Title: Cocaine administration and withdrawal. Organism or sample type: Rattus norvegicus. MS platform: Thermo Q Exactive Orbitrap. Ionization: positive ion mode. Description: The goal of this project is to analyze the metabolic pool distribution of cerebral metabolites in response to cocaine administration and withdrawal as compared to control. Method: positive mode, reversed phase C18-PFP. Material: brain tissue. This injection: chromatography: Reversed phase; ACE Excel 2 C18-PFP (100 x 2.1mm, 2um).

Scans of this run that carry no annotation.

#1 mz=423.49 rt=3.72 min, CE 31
     peak_mz    intensity
-------------------------
      133.18         0.02
      207.63         0.01
      221.01         0.01
      229.79         0.04
      251.54         0.04
      265.08         0.01
      273.64         0.07
      295.68         0.03
      317.76         0.03
      361.35         0.01
      362.23         0.01
      370.99         0.02
      393.02         0.02
      404.30         0.07
      405.38         0.08
      406.33         1.00
      407.29         0.01
      414.70         0.75

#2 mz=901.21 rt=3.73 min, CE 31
     peak_mz    intensity
-------------------------
      535.77         0.16
      544.55         0.14
      584.26         0.15
      592.80         0.19
      593.49         0.09
      640.61         0.19
      641.52         0.11
      649.58         0.36
      691.22         0.21
      699.90         0.23
      700.75         0.11
      717.72         0.23
      718.61         0.24
      726.61         0.64
      727.65         0.22
      735.46         0.29
      736.35         0.08
      775.09         0.11
      783.11         0.27
      783.94         0.22
      792.18         0.66
      793.18         0.09
      840.21         0.10
      848.65         0.25
      856.47         0.10
      860.01         0.68
      860.99         0.17
      862.13         0.12
      863.41         1.00
      864.13         0.68
      866.99         0.25
      870.06         0.11
      883.12         0.10
      885.33         0.08
      886.45         0.25
      887.58         0.08

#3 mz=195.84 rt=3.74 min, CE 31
     peak_mz    intensity
-------------------------
       89.18         0.01
      133.10         0.02
      134.12         0.02
      135.12         0.02
      137.18         0.01
      149.09         0.03
      150.14         0.02
      151.12         0.04
      154.10         0.02
      163.91         1.00
      167.11         0.04
      168.17         0.01
      177.11         0.08
      178.11         0.07
      179.11         0.04

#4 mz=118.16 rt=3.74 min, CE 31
     peak_mz    intensity
-------------------------
       72.10         1.00
      100.06         0.02

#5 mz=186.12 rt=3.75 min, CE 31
     peak_mz    intensity
-------------------------
       81.16         0.02
       85.23         0.02
       94.93         0.02
       97.18         0.03
      107.22         0.02
      110.07         0.79
      111.12         0.08
      113.27         0.03
      114.19         0.02
      115.11         0.02
      116.29         0.02
      123.14         0.19
      125.04         0.06
      126.08         0.12
      127.11         0.02
      138.17         0.05
      139.15         0.21
      140.16         0.16
      141.06         0.08
      142.03         0.04
      143.08         0.08
      144.21         0.02
      145.17         0.02
      149.18         0.09
      150.25         0.04
      151.16         0.12
      153.04         0.09
      154.01         0.08
      155.07         0.03
      157.05         0.25
      158.06         0.12
      159.19         0.07
      167.06         0.96
      168.22         0.47
      169.02         1.00
      170.04         0.12

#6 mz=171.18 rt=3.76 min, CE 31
     peak_mz    intensity
-------------------------
       72.06         0.11
       89.09         1.00
      152.13         0.04
      153.13         0.03

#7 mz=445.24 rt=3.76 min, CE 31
     peak_mz    intensity
-------------------------
      133.18         0.01
      177.08         0.02
      207.70         0.01
      221.04         0.02
      229.62         0.04
      243.11         0.01
      251.58         0.09
      265.06         0.02
      273.51         0.05
      295.47         0.07
      317.64         0.02
      339.54         0.02
      383.42         0.01
      392.73         0.03
      414.71         0.04
      428.23         1.00
      436.62         0.36
      437.27         0.01

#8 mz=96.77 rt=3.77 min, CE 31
     peak_mz    intensity
-------------------------
       55.18         0.23
       67.59         0.13
       69.13         0.49
       79.13         1.00

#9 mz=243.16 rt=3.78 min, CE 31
     peak_mz    intensity
-------------------------
      172.10         1.00
      173.13         0.11
      198.13         0.75
      199.24         0.13
      200.06         0.75
      201.13         0.09
      211.09         0.01
      216.07         0.14
      217.23         0.01
      224.07         0.02
      225.89         0.32
      227.00         0.04
      243.04         0.14

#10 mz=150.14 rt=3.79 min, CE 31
     peak_mz    intensity
-------------------------
       93.05         0.01
      100.16         0.01
      103.09         0.02
      104.07         0.03
      105.04         0.05
      107.13         0.15
      109.07         0.02
      114.15         0.02
      120.07         0.02
      121.04         0.27
      122.13         0.24
      123.19         0.86
      129.50         0.02
      130.28         0.13
      131.11         0.75
      132.13         1.00
      133.16         0.20
      148.03         0.02
      150.14         0.18

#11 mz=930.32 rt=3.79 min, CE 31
     peak_mz    intensity
-------------------------
      340.07         0.06
      356.08         0.10
      374.07         0.73
      375.12         0.14
      413.25         0.08
      443.06         0.11
      445.20         0.10
      455.26         0.15
      473.11         0.87
      474.23         0.14
      524.13         0.13
      532.22         0.09
      542.19         0.24
      560.24         1.00
      561.22         0.19
      756.38         0.07
      789.95         0.10
      811.87         0.37
      837.15         0.07
      850.32         0.06
      855.24         0.09
      864.14         0.41
      864.78         0.55
      868.90         0.43
      869.60         0.07
      871.60         0.11
      900.78         0.11
      901.51         0.08
      904.19         0.07
      910.42         0.07
      911.52         0.23
      912.23         0.35
      913.19         0.11
      914.46         0.08
      915.27         0.09
      916.40         0.09

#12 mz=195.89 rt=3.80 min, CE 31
     peak_mz    intensity
-------------------------
       89.09         0.01
      133.13         0.01
      134.16         0.01
      135.19         0.01
      137.19         0.01
      149.06         0.01
      150.10         0.01
      151.08         0.03
      154.07         0.03
      163.94         1.00
      167.14         0.03
      168.19         0.02
      177.08         0.05
      178.09         0.05
      179.10         0.02
      181.68         0.02
